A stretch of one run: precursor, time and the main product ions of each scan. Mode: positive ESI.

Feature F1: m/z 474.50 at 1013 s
135.1148; 8
147.0669; 14
157.1196; 17
184.0711; 20
215.1709; 10
221.0832; 10
295.0977; 9
306.2784; 12
337.2735; 100
338.2780; 30
339.2703; 8
341.0156; 26
342.0176; 10
389.2705; 8
401.2989; 8
413.2898; 10
427.3092; 9
429.0839; 21
429.2992; 15
445.1210; 23
445.3215; 9
446.1208; 8
447.3113; 8
449.2881; 11
450.3146; 8
455.3251; 9
457.2327; 11
459.2884; 11
460.2796; 46
461.2825; 37
462.2680; 20
463.2935; 19
464.2791; 42
465.3379; 42
466.3123; 16
471.2635; 8

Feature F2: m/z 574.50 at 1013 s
86.0967; 4
104.1072; 24
105.1110; 2
184.0745; 9
313.2759; 3
464.2856; 9
465.2888; 4
499.2232; 62
500.2290; 55
501.2252; 12
502.2239; 3
507.2473; 5
520.3418; 8
521.3430; 2
523.2252; 10
524.2260; 3
525.2212; 2
550.3301; 4
555.2979; 2
558.2952; 100
559.3000; 67
560.2979; 43
561.3016; 13
562.3004; 4
563.3253; 2
564.2588; 3
566.3244; 10
567.3220; 5
568.3417; 33
569.3442; 14
570.3430; 4

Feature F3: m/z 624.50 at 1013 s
557.1646; 7
558.1656; 3
558.2962; 6
559.2994; 2
606.2944; 3
610.1829; 2
614.1823; 9
615.1875; 4
616.1767; 100
617.1818; 55
618.1845; 17
619.1859; 3

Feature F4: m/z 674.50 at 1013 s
313.1536; 5
557.1560; 2
558.2933; 4
610.1420; 8
611.1416; 3
614.1769; 8
615.1782; 5
616.1736; 100
617.1791; 44
618.1796; 10
638.1542; 6
639.1570; 3
652.1373; 2
654.1298; 24
655.1330; 7
661.1667; 2
661.2903; 6
662.2904; 3
672.1378; 6

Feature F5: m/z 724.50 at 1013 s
184.0731; 8
499.2218; 9
538.1072; 7
558.2943; 70
559.2925; 20
560.2974; 11
582.2864; 6
610.1401; 10
611.1439; 38
612.1437; 13
614.1868; 7
616.1732; 75
617.1748; 26
618.1827; 9
648.0903; 17
654.1282; 32
655.1381; 100
656.1324; 54
657.1290; 15
673.1439; 26
674.1479; 10
676.1166; 12
692.0887; 11
693.0891; 6
700.1345; 13
701.1457; 79
701.2480; 8
702.1437; 37
702.2421; 6
703.1388; 10
706.1533; 10
707.4156; 9
708.4130; 6
710.1020; 6
720.3996; 7
722.1151; 16

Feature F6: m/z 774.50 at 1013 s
184.0737; 10
453.1622; 7
498.4227; 7
499.2212; 11
520.3493; 8
542.3294; 29
558.2944; 100
559.3011; 31
560.2943; 11
582.2877; 8
614.1799; 7
616.1719; 89
617.1808; 26
618.1860; 7
634.2086; 6
751.4570; 15
752.0599; 8
752.2383; 7
752.4545; 11
753.4308; 10
754.4900; 7
754.9676; 9
756.5547; 6
757.5474; 8
758.2188; 16
759.2250; 11
760.0800; 8
760.2324; 16
763.4977; 9
764.1223; 7
764.3685; 8
766.1101; 15
768.3185; 6
768.5092; 7
769.2899; 8
772.4460; 6

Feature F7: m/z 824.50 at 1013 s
499.2232; 12
500.2251; 7
520.3445; 11
542.3203; 28
543.3297; 8
558.2969; 100
559.3006; 45
560.2967; 12
582.2897; 11
610.1448; 14
616.1766; 50
617.1818; 24
638.1544; 10
654.1325; 44
655.1329; 19
656.1277; 9
672.1593; 8
752.0370; 7
766.0114; 10
768.0015; 8
776.0468; 9
805.4994; 7
806.5679; 23
807.5775; 16
808.4807; 7
808.5771; 8
809.3815; 18
810.5406; 7
814.5794; 8
816.4697; 29
817.4653; 17
818.5693; 10
819.5897; 7
820.5072; 10
820.5527; 7
822.3115; 11

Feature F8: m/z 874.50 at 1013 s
483.2490; 5
499.2175; 10
520.3364; 7
542.3207; 36
543.3339; 9
544.3289; 9
554.2016; 8
558.2941; 100
559.2949; 33
560.3016; 14
561.2936; 5
566.3203; 5
582.2960; 11
616.1734; 47
617.1711; 19
618.1813; 9
655.1263; 4
750.0670; 4
851.2757; 4
852.4463; 5
853.4256; 5
854.5339; 4
855.5392; 5
857.3512; 5
858.5035; 5
860.5659; 6
862.4515; 4
863.3629; 6
864.2697; 5
865.4617; 5
868.3865; 5
868.4321; 4
871.4092; 4

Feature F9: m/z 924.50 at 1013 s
478.2737; 5
479.3004; 4
499.2182; 12
520.3312; 22
521.3413; 8
542.3224; 26
543.3242; 9
544.3322; 4
558.2948; 100
559.2971; 36
560.2888; 16
566.3095; 6
582.2911; 15
606.2911; 4
614.1740; 4
615.2023; 5
616.1760; 57
617.1702; 28
618.1857; 11
654.1348; 14
767.9874; 5
901.5610; 5
903.4944; 4
904.4213; 7
906.2810; 5
908.4788; 10
909.4544; 8
911.3331; 5
912.5176; 5
913.9798; 8
914.5084; 5
915.4963; 6
916.3619; 6
921.4365; 6
924.5030; 5

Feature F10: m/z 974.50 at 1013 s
499.2167; 5
520.3359; 28
521.3427; 6
541.2723; 4
542.3150; 34
543.3246; 12
558.2921; 100
559.2984; 31
560.2966; 15
561.3073; 4
566.3160; 3
582.2936; 7
614.1819; 3
616.1729; 28
617.1707; 12
618.1907; 4
638.1627; 5
654.1290; 11
655.1425; 4
656.1442; 4
951.6063; 3
954.2832; 5
955.5848; 4
962.4440; 4
963.5526; 4
964.3179; 16
964.6222; 5
965.3356; 8
966.3443; 10
966.5806; 3
967.3496; 4
968.5141; 5
970.4001; 5
970.5615; 3
971.5295; 5
972.4775; 4

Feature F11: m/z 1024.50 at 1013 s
499.2147; 6
520.3399; 65
521.3378; 19
522.3492; 4
542.3203; 35
543.3224; 12
544.3375; 5
558.2917; 100
559.2963; 33
560.2957; 15
582.2908; 12
616.1715; 26
617.1770; 12
618.1852; 4
1002.3358; 4
1002.6301; 4
1004.3260; 4
1005.3535; 4
1006.6128; 4
1007.6391; 4
1008.5852; 4
1010.8665; 4
1011.2151; 4
1011.5869; 4
1012.4898; 4
1012.6008; 5
1013.6640; 5
1014.6638; 4
1015.4153; 4
1016.4259; 5
1019.6284; 5
1019.8958; 4
1022.5154; 4
1022.6330; 7

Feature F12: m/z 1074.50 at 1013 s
499.2262; 6
500.2286; 4
520.3385; 18
521.3522; 6
542.3195; 27
543.3235; 8
544.3446; 7
545.3442; 4
558.2963; 100
559.2984; 44
560.2898; 13
561.2957; 3
582.2903; 12
583.2974; 3
616.1776; 38
617.1813; 17
618.1793; 5
654.1177; 5
1054.6011; 6
1058.5229; 3
1061.6473; 58
1062.6461; 33
1063.4304; 4
1063.6704; 66
1064.4933; 3
1064.6699; 32
1065.6779; 14
1066.6692; 9
1071.4834; 3

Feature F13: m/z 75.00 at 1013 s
51.0240; 3
53.0013; 17
55.0553; 3
57.0657; 5
58.0298; 3
59.0497; 100
60.0462; 5
60.0822; 4
61.0324; 16
67.0525; 3
69.0430; 11
70.0643; 3

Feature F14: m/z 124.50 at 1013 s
55.0536; 4
56.0479; 4
57.0310; 4
57.0681; 8
58.0648; 55
59.0482; 23
59.0709; 22
61.0282; 4
61.0634; 5
65.0374; 15
66.0444; 4
68.0478; 5
69.0679; 4
72.0818; 12
73.0652; 9
77.0374; 10
79.0554; 8
80.0487; 5
84.0790; 5
91.0554; 7
93.0589; 5
100.0714; 4
103.0548; 7
105.0703; 8
106.0629; 10
108.0797; 9
109.0125; 8
109.0685; 7
114.0907; 10
115.0354; 5
118.0849; 100
119.0882; 10
120.0797; 5
121.0291; 16
121.0851; 9
122.0957; 11

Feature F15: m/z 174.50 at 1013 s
59.0482; 23
67.0537; 27
69.0689; 25
73.0643; 46
77.0388; 37
79.0520; 27
81.0685; 31
91.0528; 52
93.0666; 32
95.0507; 22
96.0780; 32
102.0906; 32
105.0692; 75
107.0485; 32
115.0501; 37
117.0597; 38
120.0801; 33
121.0255; 26
121.0958; 38
131.0787; 31
133.0656; 43
133.1044; 34
135.0419; 94
135.1038; 63
136.0512; 23
149.0206; 51
151.0847; 24
158.0925; 51
158.1520; 100
159.0802; 25
161.0936; 30
162.1073; 36
163.0326; 71
163.1192; 25
168.1339; 23
171.1488; 24

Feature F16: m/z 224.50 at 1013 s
58.0630; 11
73.0642; 16
81.0677; 11
91.0536; 20
93.0685; 22
95.0823; 17
109.0992; 15
119.0846; 18
121.0642; 16
121.0996; 15
129.0703; 20
131.0854; 22
133.0990; 12
135.0444; 12
135.0805; 17
140.9998; 13
149.0240; 100
151.0803; 14
159.0624; 21
163.1464; 12
165.0556; 25
165.1282; 29
167.0784; 14
173.0816; 12
175.1462; 11
191.1403; 17
193.1582; 11
200.2002; 12
202.1503; 11
205.1588; 95
207.1693; 23
209.1534; 33
217.1084; 23
219.1719; 24
220.1810; 14
222.1121; 16

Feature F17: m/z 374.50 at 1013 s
59.0482; 23
85.0269; 19
115.1101; 16
129.0542; 9
149.0219; 37
173.1519; 32
175.1324; 12
231.1898; 14
293.2044; 15
301.1735; 10
303.2372; 10
313.2333; 9
319.2346; 11
325.2310; 14
327.2430; 10
331.2484; 15
333.2013; 16
337.2443; 9
348.2296; 12
349.2408; 9
351.1821; 66
352.1837; 13
353.1975; 14
355.0702; 13
355.2162; 15
361.2306; 11
365.1647; 9
365.2864; 100
366.2921; 36
367.1490; 100
368.1506; 18
369.1545; 13
369.2747; 17
371.2471; 10
371.2969; 10
372.3067; 80

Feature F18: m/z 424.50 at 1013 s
147.0749; 11
149.0214; 9
185.1184; 17
221.0858; 10
337.2509; 20
341.2389; 13
355.2693; 12
357.2527; 12
361.2704; 11
365.2457; 11
369.2782; 98
370.2787; 28
371.2589; 15
373.2707; 15
387.2856; 79
388.2928; 25
389.2706; 20
397.3007; 14
398.3061; 12
400.2840; 14
403.1863; 10
403.2434; 70
404.2545; 18
405.1274; 14
405.3016; 16
406.2871; 11
407.2821; 11
408.3068; 17
409.1863; 10
409.2959; 20
410.2950; 14
411.3030; 11
412.2105; 11
413.3000; 15
415.3120; 23
422.3240; 100

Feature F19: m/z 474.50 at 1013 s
147.0660; 10
157.1216; 27
184.0736; 21
195.1351; 10
215.1661; 13
221.0838; 11
279.2303; 8
295.1010; 8
337.2726; 100
338.2765; 22
339.2807; 9
340.2762; 8
341.0193; 28
369.1231; 9
413.2959; 11
429.0878; 18
429.3006; 16
430.0861; 11
437.3147; 8
445.1155; 22
445.3318; 11
446.1172; 11
447.1216; 11
451.4733; 8
457.2315; 15
459.2970; 17
460.2844; 40
461.2805; 56
462.2657; 23
463.2734; 13
464.2834; 41
465.2794; 18
465.3383; 47
466.3284; 29
467.2845; 12
467.3479; 9

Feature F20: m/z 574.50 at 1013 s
86.0971; 4
104.1074; 26
105.1102; 2
184.0739; 9
313.2733; 4
429.3019; 2
464.2828; 8
499.2223; 61
500.2276; 21
501.2212; 11
502.2285; 3
507.2516; 5
520.3380; 7
521.3466; 3
523.2227; 11
524.2259; 3
550.3235; 3
555.2915; 2
558.2940; 100
559.2980; 68
560.2957; 41
561.2993; 15
562.3027; 4
563.3349; 2
566.3187; 10
567.3276; 6
568.3384; 33
569.3425; 12
570.3387; 4

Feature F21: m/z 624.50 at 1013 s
557.1629; 8
558.1691; 5
558.2973; 5
606.2952; 2
614.1846; 8
615.1880; 4
616.1774; 100
617.1826; 53
618.1852; 16
619.1857; 3

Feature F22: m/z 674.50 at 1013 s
313.1534; 5
557.1589; 4
558.2927; 5
610.1398; 7
611.1420; 3
614.1812; 7
615.1826; 4
616.1743; 100
617.1788; 52
618.1832; 10
619.1854; 2
638.1592; 5
639.1655; 2
654.1317; 23
655.1379; 8
656.1571; 2
661.2889; 7
662.2924; 2
672.1388; 6

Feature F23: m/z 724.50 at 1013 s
184.0736; 8
499.2270; 5
538.1104; 5
542.3262; 6
558.2986; 40
559.3015; 14
582.2966; 7
610.1474; 11
611.1495; 26
612.1463; 12
614.1773; 7
616.1788; 47
617.1766; 19
648.1016; 11
654.1311; 24
655.1356; 100
656.1291; 43
657.1398; 12
658.1494; 5
672.1498; 6
673.1420; 21
674.1526; 8
675.1509; 5
676.1147; 10
692.0889; 10
693.0848; 8
700.1347; 11
701.1371; 53
701.2487; 6
702.1398; 32
703.1408; 9
706.5292; 6
707.4304; 5
708.1537; 6
710.4185; 5
722.1279; 9

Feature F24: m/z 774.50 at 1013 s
184.0746; 10
499.2265; 11
542.3301; 15
558.2984; 90
559.2920; 28
560.2993; 9
608.2172; 8
616.1795; 100
617.1852; 40
618.1910; 15
752.1799; 8
752.4752; 27
756.5506; 9
757.2438; 8
757.4626; 8
758.2321; 13
759.2424; 16
759.4410; 8
760.0756; 10
760.2496; 12
762.2372; 13
762.4230; 8
763.4840; 8
766.1328; 13
766.4615; 8
767.3065; 9
767.4503; 13
768.4835; 12
768.6884; 8
770.5187; 7
771.2400; 9
772.4373; 9

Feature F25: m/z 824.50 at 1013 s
184.0724; 8
429.3700; 8
499.2246; 16
520.3429; 20
521.3471; 8
542.3225; 39
543.3237; 11
558.2966; 100
559.3029; 31
560.2966; 13
582.2905; 13
610.1400; 13
611.1483; 6
614.1691; 8
616.1707; 59
617.1746; 18
618.1671; 9
638.1631; 12
654.1321; 45
655.1395; 18
656.1364; 7
657.1389; 7
672.1432; 10
766.0216; 6
776.0450; 7
806.5704; 13
807.4838; 6
807.5615; 12
809.4420; 8
811.2878; 6
813.5311; 6
816.4597; 17
817.4764; 10
820.4446; 6
820.5439; 7
821.5167; 6

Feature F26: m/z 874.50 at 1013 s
499.2238; 8
500.2197; 3
520.3429; 5
542.3227; 48
543.3196; 10
544.3353; 6
558.2959; 100
559.2987; 34
560.2909; 16
561.3027; 3
566.3201; 4
582.2941; 6
583.2951; 4
616.1759; 40
617.1736; 15
654.1358; 4
852.8128; 3
853.5043; 3
855.6100; 3
857.3328; 3
858.0270; 3
858.5760; 4
859.4155; 4
861.2550; 3
862.4315; 4
865.4586; 3
867.3181; 3
867.8154; 3
868.2749; 3
868.5137; 3
869.3774; 3
870.3903; 4
870.5493; 4
871.4775; 3
872.1744; 3

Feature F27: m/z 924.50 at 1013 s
499.2203; 9
520.3350; 9
542.3146; 27
543.3228; 7
558.2913; 100
559.2973; 33
560.2990; 12
582.2910; 15
583.3030; 6
615.1893; 6
616.1743; 56
617.1732; 24
618.1820; 7
654.1303; 10
655.1306; 6
902.3300; 5
903.4996; 5
904.4167; 5
906.4362; 7
908.2552; 5
908.4470; 11
908.5156; 7
909.4612; 5
910.5029; 4
910.6259; 5
912.4692; 7
913.4904; 5
914.0033; 6
914.5199; 7
915.5121; 4
915.9774; 7
916.3603; 5
917.3687; 8
917.9432; 6
918.4374; 5

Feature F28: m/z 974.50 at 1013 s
499.2252; 9
520.3412; 35
521.3420; 7
542.3214; 51
543.3254; 14
544.3228; 4
558.2987; 100
559.3029; 36
560.2988; 17
566.3246; 5
582.2979; 8
614.1846; 5
616.1721; 31
617.1784; 19
618.1942; 5
638.1608; 6
654.1313; 12
655.1387; 6
656.1488; 5
954.4321; 5
955.4005; 7
956.4059; 6
958.6290; 5
959.4944; 7
964.3386; 15
965.3537; 6
965.5486; 5
965.6553; 4
966.3442; 15
967.3588; 8
968.3671; 4
969.3699; 5
969.5707; 5
970.3669; 11
971.6177; 6
972.9234; 4

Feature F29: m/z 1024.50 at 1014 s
499.2194; 6
520.3434; 52
521.3441; 17
542.3243; 35
543.3276; 6
544.3410; 5
557.2852; 3
558.2984; 100
559.3017; 37
560.3042; 9
561.3109; 4
566.3255; 5
567.3255; 4
582.2960; 14
583.3023; 4
614.1752; 4
616.1823; 28
617.1848; 12
1001.6728; 5
1003.4756; 4
1003.5978; 3
1004.3881; 3
1004.5882; 4
1007.5901; 4
1008.4766; 3
1009.4380; 6
1010.5986; 3
1014.3441; 4
1014.6013; 5
1016.3912; 6
1019.3698; 4
1019.6097; 3
1020.6079; 5
1021.6421; 6
1022.6328; 7

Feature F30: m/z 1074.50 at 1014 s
499.2224; 5
520.3377; 20
521.3481; 6
542.3252; 29
543.3332; 9
544.3370; 7
558.2977; 100
559.3030; 37
560.2964; 22
561.2944; 6
582.3022; 11
614.1960; 8
616.1766; 30
617.1745; 18
1052.3645; 4
1052.5255; 6
1053.5781; 5
1054.6573; 4
1056.4480; 4
1057.5627; 5
1058.5929; 6
1059.5583; 4
1060.6226; 9
1061.3884; 6
1061.6617; 50
1062.6593; 37
1063.5559; 5
1063.6720; 67
1064.6852; 44
1065.6704; 21
1066.5386; 4
1068.4086; 5

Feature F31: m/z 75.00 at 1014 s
52.0395; 2
53.0015; 12
53.0385; 6
54.0056; 5
55.0529; 3
58.0665; 5
58.8720; 3
59.0496; 100
60.0500; 11
61.0269; 5
61.0374; 15
69.0449; 17
70.0662; 8
72.0795; 3

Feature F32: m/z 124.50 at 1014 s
55.0542; 7
56.0501; 5
58.0643; 53
59.0484; 27
59.0715; 16
61.0279; 5
65.0387; 22
67.0512; 4
69.0681; 5
70.0635; 9
71.0472; 5
72.0798; 30
73.0640; 25
77.0382; 9
79.0536; 4
80.0494; 4
84.0787; 5
91.0544; 9
92.0504; 4
93.0337; 5
93.0552; 11
95.0550; 5
100.0743; 9
103.0538; 5
106.0620; 4
107.0767; 12
108.0803; 11
109.0074; 10
113.1123; 5
114.0883; 9
115.0597; 8
118.0841; 100
119.0888; 17
120.0800; 8
121.0293; 22
122.0965; 11

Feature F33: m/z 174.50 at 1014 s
59.0485; 29
69.0662; 35
72.0432; 26
73.0639; 33
77.0373; 37
79.0531; 39
81.0700; 25
89.0698; 24
91.0542; 33
93.0685; 29
102.0909; 29
105.0708; 48
107.0498; 51
107.0832; 27
112.8953; 22
117.0622; 22
121.0247; 23
123.0770; 29
123.1093; 22
128.0561; 27
130.0674; 23
133.0648; 42
135.0441; 55
135.0865; 26
137.0741; 27
141.0863; 36
143.0869; 39
149.0227; 100
151.1123; 32
153.1196; 24
154.0997; 33
158.0916; 26
158.1532; 95
163.0390; 42
165.0690; 27
170.0973; 25

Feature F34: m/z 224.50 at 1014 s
67.0529; 13
73.0643; 16
81.0689; 15
91.0536; 24
93.0671; 15
95.0846; 18
105.0659; 13
117.0693; 15
121.0615; 13
128.0633; 17
129.0655; 18
131.0850; 14
133.1033; 14
140.9995; 14
145.0993; 18
148.1105; 13
149.0242; 91
159.0641; 27
163.1513; 16
165.0556; 29
165.1263; 17
171.1211; 13
173.0831; 13
177.0515; 23
177.1276; 13
205.1601; 100
206.1635; 26
207.1679; 22
208.1656; 15
209.1524; 35
211.1664; 13
217.1067; 28
219.1725; 28
220.1810; 38
221.1870; 15
222.1130; 17

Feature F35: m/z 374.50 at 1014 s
59.0482; 38
85.0262; 24
95.0838; 10
115.1098; 14
129.0527; 17
133.0981; 11
145.1021; 10
149.0230; 65
159.1159; 10
165.0915; 16
173.1529; 23
195.1051; 12
199.9207; 11
231.1944; 14
249.1619; 11
293.2051; 19
301.1771; 10
325.2395; 10
327.2494; 15
331.2410; 25
333.2074; 19
345.2482; 10
351.1875; 46
351.2798; 10
352.1793; 15
363.2397; 21
365.2863; 100
366.2925; 36
367.1483; 73
367.2840; 10
367.3324; 10
368.1522; 20
369.1456; 12
369.2812; 15
370.2827; 15
372.3091; 67

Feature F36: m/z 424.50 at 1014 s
133.0983; 10
147.0730; 9
149.0243; 8
159.1185; 9
185.1196; 11
221.0858; 8
319.2463; 9
331.2517; 8
337.2579; 12
347.2513; 8
363.2568; 8
369.2789; 83
370.2835; 23
373.2761; 11
385.2787; 12
387.2896; 67
388.2912; 24
389.2857; 14
391.2825; 12
395.2470; 8
402.2594; 8
403.1893; 8
403.2464; 59
404.2515; 20
405.2395; 10
405.3051; 12
406.2923; 12
407.2866; 14
409.1763; 9
409.2974; 26
414.2811; 10
415.3145; 10
419.1852; 8
420.3080; 9
421.2354; 10
422.3282; 100

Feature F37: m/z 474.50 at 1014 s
57.0341; 8
147.0661; 12
157.1216; 15
184.0746; 24
215.1707; 9
221.0889; 9
329.2215; 8
337.2745; 100
338.2781; 21
341.0190; 26
342.0179; 11
343.0193; 10
349.2365; 9
415.3043; 9
417.3045; 9
419.3058; 9
429.0859; 17
429.3010; 8
437.3225; 10
443.3134; 12
445.1255; 18
445.3305; 16
446.1232; 14
455.2926; 10
457.2589; 11
460.2824; 42
461.2850; 43
462.2674; 21
462.3176; 10
463.3304; 13
464.2843; 35
465.3332; 64
466.2726; 9
466.3374; 19
467.3473; 17
468.3434; 22

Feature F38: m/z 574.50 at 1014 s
86.0955; 3
104.1054; 25
184.0727; 9
313.2705; 5
464.2810; 9
465.2837; 3
499.2202; 60
500.2231; 21
501.2213; 10
502.2270; 3
507.2462; 4
520.3375; 13
521.3362; 4
523.2208; 9
524.2256; 3
550.3235; 4
555.2896; 3
557.2737; 2
558.2922; 100
559.2967; 64
560.2946; 38
561.2970; 12
562.2986; 4
563.3232; 2
566.3228; 8
567.3143; 6
568.3369; 30
569.3411; 12
570.3438; 4

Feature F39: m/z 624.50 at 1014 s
542.3157; 2
557.1615; 8
558.1639; 4
558.2932; 6
559.2931; 2
606.2928; 3
610.1783; 3
614.1794; 10
615.1803; 4
616.1725; 100
617.1772; 61
618.1792; 14
619.1738; 3

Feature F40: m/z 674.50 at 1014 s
313.1580; 4
557.1587; 3
558.2925; 4
610.1447; 6
611.1470; 3
614.1821; 7
615.1814; 4
616.1771; 100
617.1832; 54
618.1846; 12
619.1869; 2
638.1605; 7
639.1609; 3
652.1369; 2
654.1343; 24
655.1379; 9
656.1730; 2
661.1786; 2
661.2858; 8
662.2863; 3
672.1462; 6

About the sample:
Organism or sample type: Homo sapiens
Acquired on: TripleTOF 5600+
Method: SWATH positive mode
Clinical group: NASH with hepatocellular carcinoma
Material: serum
Title: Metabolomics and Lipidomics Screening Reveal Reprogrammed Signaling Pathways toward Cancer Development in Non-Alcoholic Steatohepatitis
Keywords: NASH, HCC, Cancer, Metabolomics
MassIVE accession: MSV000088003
